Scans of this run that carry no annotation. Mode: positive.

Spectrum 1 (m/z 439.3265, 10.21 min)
mzs = [129.9895, 153.9866, 184.8918, 189.9783, 227.1974, 269.0367, 278.1410, 310.3190, 357.1485, 358.1652, 358.2330, 379.3117, 380.3025, 437.2377];
intensities = [32, 30, 44, 31, 36, 41, 39, 44, 100, 35, 25, 52, 40, 36];

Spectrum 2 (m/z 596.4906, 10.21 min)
mzs = [122.0935, 123.0978, 133.0857, 133.1120, 137.1248, 253.2821, 310.3435, 327.3506, 341.3454, 434.0096, 515.1761, 517.6616, 519.2657, 535.8669];
intensities = [26, 24, 29, 27, 31, 26, 25, 27, 35, 28, 26, 25, 100, 26];

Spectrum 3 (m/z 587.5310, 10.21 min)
mzs = [162.9984, 177.0152, 184.8955, 214.9750, 282.2704, 282.3054, 284.8202, 285.8178, 325.1381, 343.1407, 371.2246, 417.8324, 423.9560, 547.8978];
intensities = [77, 100, 93, 66, 80, 75, 84, 73, 73, 70, 79, 80, 75, 73];

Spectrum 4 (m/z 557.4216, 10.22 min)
mzs = [209.1429, 241.9272, 247.9054, 304.9200, 337.1079, 346.8121, 357.1461, 369.8734, 371.1672, 380.3529, 437.8835, 479.9964, 515.4741, 517.3133];
intensities = [73, 87, 97, 93, 100, 78, 72, 83, 80, 83, 82, 85, 72, 77];

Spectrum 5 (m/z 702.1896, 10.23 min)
mzs = [207.0288, 223.0671, 268.9728, 281.0505, 285.0069, 299.0626, 341.0211, 355.0718, 356.0729, 359.0338, 360.0380, 371.1054, 372.1032, 429.0904];
intensities = [14, 30, 14, 18, 24, 24, 37, 100, 27, 27, 20, 18, 18, 21];

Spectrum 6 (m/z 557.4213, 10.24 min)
mzs = [100.1132, 223.0770, 225.9404, 315.1687, 373.1700, 376.3266, 478.8746, 481.1650, 516.7032, 519.2467, 528.8107, 535.5037, 537.8762, 542.6787];
intensities = [76, 55, 58, 61, 58, 62, 64, 59, 64, 100, 61, 68, 59, 70];

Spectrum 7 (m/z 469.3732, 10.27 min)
mzs = [167.0089, 184.8955, 189.0284, 221.1149, 225.0116, 225.1279, 228.9904, 298.2549, 327.2248, 331.1321, 385.1828, 386.2316, 420.3687, 454.3474];
intensities = [49, 100, 52, 49, 62, 53, 47, 50, 48, 53, 71, 49, 58, 59];

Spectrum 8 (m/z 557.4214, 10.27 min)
mzs = [109.0658, 224.0655, 269.9835, 283.0811, 322.9616, 327.3435, 365.3021, 378.8419, 461.3470, 473.3391, 475.3243, 499.6819, 515.2935, 521.1240];
intensities = [84, 100, 90, 76, 75, 97, 81, 95, 76, 89, 75, 79, 75, 98];

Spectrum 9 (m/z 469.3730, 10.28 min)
mzs = [183.9610, 184.8903, 198.9599, 209.0393, 258.2591, 304.1494, 306.1329, 346.8008, 365.0321, 377.0286, 385.1755, 419.7816, 448.2639, 467.8318];
intensities = [42, 75, 33, 34, 48, 42, 34, 42, 34, 41, 100, 41, 44, 49];

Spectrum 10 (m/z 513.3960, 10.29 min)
mzs = [150.1366, 184.8884, 184.9819, 202.0517, 219.1910, 266.9023, 291.8842, 357.1422, 408.9294, 453.1781, 473.0334, 496.2780, 511.4049, 511.5084];
intensities = [92, 74, 66, 65, 72, 83, 63, 72, 72, 69, 62, 74, 100, 63];

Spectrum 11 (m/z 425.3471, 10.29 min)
mzs = [151.9721, 184.9900, 211.1694, 245.0860, 259.9364, 263.1362, 341.3159, 343.1553, 366.3364, 367.2619, 384.1863, 386.1611, 403.1712, 422.4953];
intensities = [98, 77, 86, 72, 70, 75, 100, 84, 100, 72, 72, 86, 77, 86];

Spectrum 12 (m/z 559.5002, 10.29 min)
mzs = [184.8900, 263.9013, 272.9354, 282.9371, 371.1938, 385.2043, 396.2218, 412.0841, 414.7972, 431.1020, 497.8697, 519.2696, 543.4010, 557.4401];
intensities = [14, 15, 15, 15, 15, 13, 13, 14, 15, 15, 14, 17, 14, 100];

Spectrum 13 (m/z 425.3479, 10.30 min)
mzs = [119.0867, 151.9730, 206.0514, 207.1003, 215.0829, 243.2063, 279.2465, 341.2647, 343.1342, 344.1582, 346.1495, 346.2346, 381.2702, 408.1458];
intensities = [56, 64, 55, 56, 56, 69, 68, 97, 100, 72, 56, 72, 56, 68];

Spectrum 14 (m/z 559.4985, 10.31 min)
mzs = [102.1309, 184.8874, 213.0085, 217.9564, 222.9016, 247.1952, 293.9878, 367.1935, 369.3076, 377.3841, 473.3624, 557.1760, 557.4413, 557.4958];
intensities = [21, 16, 19, 15, 20, 19, 17, 15, 18, 20, 16, 20, 100, 21];

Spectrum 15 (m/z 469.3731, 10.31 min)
mzs = [124.1148, 184.8850, 185.8973, 251.1630, 308.1963, 309.0977, 312.1152, 385.1754, 385.2826, 385.3099, 386.9863, 387.2328, 431.3252, 467.3656];
intensities = [48, 50, 57, 49, 65, 62, 61, 100, 66, 50, 52, 57, 62, 74];

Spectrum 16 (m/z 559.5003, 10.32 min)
mzs = [173.0793, 184.8902, 217.1499, 243.9265, 263.2720, 366.0970, 371.1733, 372.2332, 409.2878, 519.2512, 533.0308, 533.8483, 556.5619, 557.4398];
intensities = [13, 15, 13, 17, 13, 14, 14, 18, 13, 15, 14, 16, 14, 100];

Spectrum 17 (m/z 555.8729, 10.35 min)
mzs = [129.9905, 197.0070, 200.1089, 207.0374, 211.9911, 249.1470, 266.8819, 286.0331, 315.1863, 335.2303, 371.1669, 419.8511, 553.4413, 554.3403];
intensities = [67, 59, 76, 51, 56, 62, 57, 54, 52, 62, 65, 51, 100, 62];

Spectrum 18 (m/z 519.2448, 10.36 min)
mzs = [104.9894, 169.0766, 189.0094, 237.9599, 307.1187, 387.0569, 388.2236, 434.2461, 439.1830, 503.2447, 505.9741, 508.9844, 517.3710, 517.4569];
intensities = [18, 20, 17, 20, 25, 17, 18, 25, 20, 20, 17, 18, 100, 29];

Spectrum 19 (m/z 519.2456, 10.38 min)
mzs = [129.9830, 142.9410, 184.8946, 217.1150, 221.0769, 226.2217, 237.9848, 299.1766, 340.3182, 357.1693, 363.1780, 415.0656, 463.2505, 517.3748];
intensities = [29, 31, 25, 25, 25, 25, 30, 27, 28, 25, 26, 32, 26, 100];

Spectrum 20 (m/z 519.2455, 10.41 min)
mzs = [59.0807, 132.9885, 228.9429, 313.3223, 357.1660, 363.1665, 371.2909, 420.2313, 437.2401, 475.3041, 516.3926, 516.8265, 517.3760, 517.4460];
intensities = [23, 15, 13, 14, 13, 18, 15, 18, 21, 14, 19, 16, 100, 14];

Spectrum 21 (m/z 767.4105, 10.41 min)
mzs = [102.1246, 463.0242, 472.0235, 484.9205, 519.2736, 521.2800, 560.2286, 604.0846, 663.0271, 683.2658, 685.4391, 686.4409, 687.4490, 728.5136];
intensities = [11, 9, 10, 14, 15, 9, 13, 11, 9, 9, 100, 96, 35, 17];

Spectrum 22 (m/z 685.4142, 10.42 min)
mzs = [436.6664, 496.2787, 497.2803, 500.5061, 517.5997, 519.2598, 553.3335, 610.5877, 664.4513, 669.4843, 683.4058];
intensities = [44, 49, 63, 47, 46, 89, 83, 67, 45, 63, 100];

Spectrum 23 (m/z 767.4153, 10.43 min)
mzs = [100.1154, 102.1262, 108.0873, 450.7952, 511.0065, 524.0121, 531.5317, 601.0093, 657.8144, 660.4795, 684.4421, 685.4410, 686.4406, 687.4511];
intensities = [6, 12, 5, 6, 6, 6, 5, 6, 6, 6, 5, 100, 54, 16];

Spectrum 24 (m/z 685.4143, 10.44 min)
mzs = [133.0894, 478.5003, 497.2744, 519.2621, 519.3068, 553.3406, 608.4060, 672.4822];
intensities = [43, 45, 50, 100, 55, 42, 51, 42];

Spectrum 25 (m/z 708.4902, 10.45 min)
mzs = [439.2063, 440.2076, 495.2686, 496.2710, 497.2713, 551.3303, 552.3328, 553.3420, 607.3931, 608.3961, 609.3947, 663.4568, 664.4556, 665.4603];
intensities = [16, 6, 83, 27, 6, 100, 37, 6, 80, 43, 14, 75, 41, 14];

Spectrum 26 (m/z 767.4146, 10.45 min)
mzs = [102.1302, 685.4397, 686.4416, 687.4437];
intensities = [9, 100, 49, 12];

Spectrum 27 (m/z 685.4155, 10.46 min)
mzs = [186.9928, 519.2576, 665.4449, 665.5150];
intensities = [91, 98, 99, 100];

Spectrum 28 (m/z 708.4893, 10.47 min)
mzs = [383.1392, 439.2056, 495.2691, 496.2732, 497.2703, 551.3317, 552.3361, 553.3391, 607.3932, 608.3981, 609.3999, 663.4578, 664.4586, 665.4626];
intensities = [6, 13, 76, 30, 4, 83, 34, 9, 100, 43, 14, 86, 36, 13];

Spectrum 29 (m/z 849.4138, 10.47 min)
mzs = [104.9889, 685.1104, 685.4423, 686.4435, 687.4476];
intensities = [5, 4, 100, 39, 16];

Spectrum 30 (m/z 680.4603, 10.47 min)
mzs = [104.9890, 269.0010, 395.3355, 439.1965, 495.2708, 496.2719, 551.3335, 552.3375, 553.3492, 607.3931, 608.3996, 609.4056, 663.4585, 664.4545];
intensities = [16, 27, 14, 35, 63, 29, 100, 26, 17, 76, 43, 19, 33, 29];

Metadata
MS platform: impact
Preparation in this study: Sea surface water extracted on C18 or carbon solid phase; aerosol collected as sea spray; injections of 5-20 uL; reversed-phase LC on Bruker maXis Impact QTOF.
Method: injection 10 uL
Material: sea spray aerosol
Extract: aerosol headspace collection
Dataset: CAICE CARB C18 Aerosol Headspace Samples Maxis Impact LCMS Runs
Keywords: CAICE
